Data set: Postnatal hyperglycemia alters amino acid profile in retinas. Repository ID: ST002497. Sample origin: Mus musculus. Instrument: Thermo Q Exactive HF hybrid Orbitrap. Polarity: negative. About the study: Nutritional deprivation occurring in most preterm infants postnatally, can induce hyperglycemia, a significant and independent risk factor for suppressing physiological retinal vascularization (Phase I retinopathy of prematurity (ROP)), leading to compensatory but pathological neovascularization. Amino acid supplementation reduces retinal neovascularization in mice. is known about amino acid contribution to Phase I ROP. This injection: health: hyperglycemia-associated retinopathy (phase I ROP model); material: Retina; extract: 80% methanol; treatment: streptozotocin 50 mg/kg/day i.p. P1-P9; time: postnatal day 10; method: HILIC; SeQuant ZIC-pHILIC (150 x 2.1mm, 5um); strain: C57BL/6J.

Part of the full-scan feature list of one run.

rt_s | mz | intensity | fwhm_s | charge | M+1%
645 | 379.0685 | 7.1e4 | 12 | - | -
645 | 499.1074 | 4.8e4 | 9 | - | -
645 | 486.0558 | 4.2e4 | 9 | - | -
645 | 204.0327 | 3.0e4 | 21 | - | -
645 | 358.1351 | 2.9e4 | 15 | - | -
645 | 299.0374 | 2.6e4 | 11 | - | -
645 | 338.0727 | 2.5e4 | 11 | - | -
645 | 212.0645 | 2.5e4 | 14 | - | -
645 | 426.1298 | 2.5e4 | 8 | - | -
645 | 89.0080 | 2.2e4 | 35 | - | -
645 | 397.0791 | 2.2e4 | 11 | - | -
645 | 272.0443 | 1.8e4 | 16 | - | -
645 | 378.0719 | 1.8e4 | 9 | - | -
645 | 389.0935 | 1.7e4 | 11 | - | -
646 | 206.0298 | 1.6e5 | 33 | 1 | 9
646 | 242.0511 | 1.6e5 | 11 | - | -
646 | 236.0042 | 1.1e5 | 24 | - | -
646 | 202.0712 | 1.1e5 | 14 | - | -
646 | 134.0460 | 7.3e4 | 20 | - | -
646 | 303.1245 | 5.5e4 | 12 | - | -
646 | 298.0356 | 5.4e4 | 14 | - | -
646 | 271.1020 | 4.6e4 | 12 | - | -
646 | 603.1589 | 3.8e4 | 12 | - | -
646 | 228.0636 | 3.0e4 | 14 | - | -
646 | 268.1034 | 2.5e4 | 20 | - | -
646 | 176.0554 | 2.4e4 | 16 | - | -
646 | 253.0310 | 2.1e4 | 21 | - | -
646 | 140.0705 | 2.0e4 | 19 | - | -
648 | 131.0337 | 8.5e4 | 20 | - | -
648 | 307.1142 | 8.5e4 | 23 | - | -
648 | 366.1085 | 6.8e4 | 14 | - | -
648 | 306.0998 | 4.5e4 | 14 | - | -
648 | 175.0600 | 4.0e4 | 28 | - | -
648 | 94.9963 | 3.3e4 | 40 | - | -
648 | 346.1709 | 3.3e4 | 16 | - | -
648 | 99.0439 | 2.3e4 | 19 | - | -
648 | 158.0424 | 2.1e4 | 14 | - | -
649 | 74.0235 | 1.3e5 | 14 | - | -
649 | 315.0881 | 6.2e4 | 14 | - | -
649 | 118.0732 | 4.7e4 | 12 | - | -
649 | 118.0269 | 4.6e4 | 16 | - | -
649 | 173.0445 | 4.3e4 | 20 | - | -
649 | 196.8657 | 2.3e4 | 19 | - | -
649 | 375.1534 | 2.2e4 | 9 | - | -
649 | 141.9791 | 2.0e4 | 17 | - | -
651 | 274.1769 | 1.0e5 | 14 | - | -
651 | 309.0936 | 9.5e4 | 14 | - | -
651 | 164.9788 | 7.4e4 | 9 | - | -
651 | 124.9997 | 7.0e4 | 12 | - | -
651 | 116.9333 | 6.7e4 | 67 | - | -
651 | 226.0479 | 6.4e4 | 15 | - | -
651 | 87.0439 | 4.6e4 | 21 | - | -
651 | 436.1582 | 3.0e4 | 12 | - | -
651 | 212.8338 | 2.8e4 | 33 | - | -
651 | 202.0824 | 2.7e4 | 17 | - | -
651 | 394.1465 | 2.6e4 | 12 | - | -
651 | 355.1002 | 2.5e4 | 11 | - | -
651 | 192.9874 | 2.4e4 | 12 | - | -
651 | 343.1364 | 2.4e4 | 12 | - | -
651 | 286.1040 | 2.1e4 | 20 | - | -
651 | 305.0621 | 2.0e4 | 10 | - | -
651 | 214.8321 | 1.8e4 | 25 | - | -
652 | 165.0558 | 1.0e5 | 6 | - | -
652 | 357.0460 | 9.5e4 | 20 | - | -
652 | 309.1088 | 7.4e4 | 17 | - | -
652 | 477.1250 | 6.6e4 | 14 | - | -
652 | 241.0714 | 6.3e4 | 15 | - | -
652 | 154.0955 | 5.9e4 | 11 | - | -
652 | 168.0420 | 5.6e4 | 16 | - | -
652 | 309.1313 | 5.1e4 | 8 | - | -
652 | 297.0774 | 3.6e4 | 12 | - | -
652 | 608.1951 | 3.6e4 | 16 | - | -
652 | 339.0353 | 2.3e4 | 14 | - | -
652 | 448.1935 | 2.2e4 | 9 | - | -
652 | 311.0979 | 2.1e4 | 14 | - | -
654 | 304.0782 | 9.7e4 | 20 | - | -
654 | 131.0449 | 6.0e4 | 15 | - | -
654 | 78.9578 | 5.8e4 | 14 | - | -
654 | 411.1647 | 5.0e4 | 15 | - | -
654 | 242.0792 | 4.7e4 | 16 | - | -
654 | 152.9947 | 3.4e4 | 15 | - | -
654 | 345.1041 | 3.1e4 | 23 | - | -
654 | 317.1114 | 2.7e4 | 12 | - | -
654 | 540.2163 | 2.6e4 | 12 | - | -
654 | 337.0894 | 2.1e4 | 9 | - | -
654 | 443.1403 | 2.1e4 | 11 | - | -
655 | 649.3042 | 6.6e4 | 11 | 1 | 32
655 | 93.0446 | 5.3e4 | 19 | - | -
655 | 110.0711 | 4.0e4 | 16 | - | -
655 | 137.0344 | 3.8e4 | 15 | - | -
655 | 307.0667 | 2.7e4 | 11 | - | -
655 | 167.0103 | 2.4e4 | 12 | - | -
655 | 249.1198 | 2.3e4 | 11 | - | -
655 | 317.9924 | 2.0e4 | 14 | - | -
655 | 100.5635 | 1.8e4 | 10 | - | -
657 | 89.0362 | 1.6e5 | 15 | - | -
657 | 114.9351 | 1.3e5 | 50 | - | -
657 | 518.2344 | 1.1e5 | 9 | - | -
657 | 218.0662 | 8.0e4 | 15 | - | -
657 | 130.1415 | 4.7e4 | 10 | - | -
657 | 131.0673 | 4.3e4 | 8 | - | -
657 | 162.0689 | 3.0e4 | 15 | - | -
657 | 341.1496 | 2.9e4 | 11 | - | -
657 | 285.0216 | 2.7e4 | 16 | - | -
659 | 654.3404 | 1.4e5 | 9 | 1 | 29
659 | 214.0437 | 1.2e5 | 17 | - | -
659 | 322.0887 | 9.7e4 | 17 | - | -
659 | 793.1720 | 9.5e4 | 10 | - | -
659 | 262.1284 | 9.3e4 | 10 | - | -
659 | 285.1311 | 7.9e4 | 12 | - | -
659 | 362.0773 | 7.7e4 | 9 | - | -
659 | 416.2009 | 7.2e4 | 11 | - | -
659 | 241.0112 | 6.5e4 | 16 | - | -
659 | 155.0581 | 5.6e4 | 16 | - | -
659 | 545.2527 | 3.2e4 | 9 | - | -
659 | 299.0782 | 2.6e4 | 8 | - | -
660 | 270.0649 | 1.1e5 | 22 | - | -
660 | 96.9762 | 1.1e5 | 101 | - | -
660 | 321.1046 | 7.3e4 | 12 | - | -
660 | 785.4100 | 4.2e4 | 11 | - | -
660 | 154.0960 | 4.0e4 | 13 | - | -
660 | 572.2642 | 3.1e4 | 11 | - | -
660 | 94.9628 | 2.9e4 | 35 | - | -
660 | 134.0458 | 2.6e4 | 13 | - | -
660 | 330.0939 | 2.5e4 | 14 | - | -
660 | 114.9364 | 1.7e4 | 18 | - | -
661 | 568.2332 | 1.3e5 | 9 | 1 | 23
661 | 432.1272 | 1.0e5 | 12 | - | -
661 | 349.0408 | 7.2e4 | 12 | - | -
661 | 93.0177 | 4.9e4 | 71 | - | -
661 | 88.0691 | 4.4e4 | 15 | - | -
661 | 699.3030 | 3.6e4 | 8 | - | -
661 | 95.9748 | 3.4e4 | 12 | - | -
661 | 261.2081 | 3.1e4 | 7 | - | -
661 | 393.1977 | 2.7e4 | 10 | - | -
661 | 88.0989 | 2.6e4 | 9 | - | -
661 | 87.9795 | 2.5e4 | 13 | - | -
663 | 437.1632 | 9.5e4 | 10 | - | -
663 | 540.0536 | 8.1e4 | 16 | - | -
663 | 186.0187 | 6.6e4 | 21 | - | -
663 | 300.1196 | 5.0e4 | 21 | - | -
663 | 306.0938 | 3.9e4 | 7 | - | -
663 | 220.0453 | 3.2e4 | 13 | - | -
664 | 102.0184 | 1.0e5 | 27 | - | -
664 | 386.1458 | 9.2e4 | 10 | - | -
664 | 121.0395 | 6.0e4 | 20 | - | -
666 | 371.0828 | 1.5e5 | 20 | - | -
666 | 92.0463 | 1.1e5 | 13 | - | -
666 | 255.0762 | 7.3e4 | 13 | - | -
666 | 225.9985 | 4.0e4 | 12 | - | -
667 | 175.1498 | 1.6e5 | 8 | - | -
667 | 197.0058 | 1.6e5 | 10 | - | -
667 | 350.0488 | 1.3e5 | 13 | - | -
667 | 215.1141 | 1.1e5 | 14 | - | -
667 | 350.9371 | 8.4e4 | 9 | - | -
667 | 373.0386 | 7.9e4 | 7 | - | -
667 | 125.0166 | 7.1e4 | 13 | - | -
667 | 562.1786 | 6.9e4 | 7 | - | -
667 | 253.0016 | 6.7e4 | 33 | - | -
667 | 228.0804 | 5.6e4 | 10 | - | -
667 | 277.0582 | 5.6e4 | 11 | - | -
667 | 249.0544 | 4.7e4 | 12 | - | -
667 | 180.0584 | 4.0e4 | 13 | - | -
667 | 89.0384 | 2.7e4 | 50 | - | -
669 | 238.0197 | 8.8e4 | 13 | - | -
669 | 175.9839 | 7.6e4 | 13 | - | -
669 | 511.1607 | 6.8e4 | 6 | - | -
670 | 322.0208 | 1.5e5 | 9 | - | -
670 | 201.0202 | 9.7e4 | 17 | - | -
670 | 351.1754 | 8.9e4 | 12 | - | -
670 | 278.9980 | 7.3e4 | 26 | - | -
670 | 127.0024 | 4.8e4 | 13 | - | -
670 | 133.8873 | 3.8e4 | 13 | - | -
670 | 905.0755 | 3.6e4 | 21 | - | -
670 | 380.0908 | 3.1e4 | 7 | - | -
670 | 259.0065 | 2.4e4 | 12 | - | -
671 | 145.0495 | 8.9e4 | 15 | - | -
671 | 365.1350 | 8.4e4 | 22 | - | -
671 | 174.3895 | 3.8e4 | 17 | - | -
671 | 299.9436 | 3.6e4 | 11 | - | -
673 | 505.1061 | 1.3e5 | 9 | - | -
673 | 222.8620 | 9.6e4 | 9 | - | -
673 | 299.0313 | 5.4e4 | 7 | - | -
673 | 227.1030 | 4.1e4 | 21 | - | -
674 | 279.0764 | 5.3e4 | 28 | - | -
674 | 461.7663 | 5.0e4 | 14 | - | -
674 | 255.0085 | 4.8e4 | 17 | - | -
674 | 123.6264 | 4.6e4 | 8 | - | -
676 | 109.0395 | 9.5e4 | 20 | - | -
676 | 123.9553 | 9.3e4 | 22 | - | -
676 | 675.0840 | 9.2e4 | 9 | - | -
676 | 628.5154 | 5.9e4 | 19 | - | -
676 | 362.0774 | 5.2e4 | 12 | - | -
676 | 630.1203 | 5.0e4 | 11 | - | -
676 | 288.0754 | 4.5e4 | 11 | - | -
678 | 379.0686 | 1.0e5 | 20 | - | -
678 | 461.7716 | 7.2e4 | 17 | - | -
678 | 353.5456 | 6.0e4 | 29 | - | -
678 | 115.4432 | 5.8e4 | 18 | - | -
678 | 157.1304 | 4.6e4 | 43 | - | -
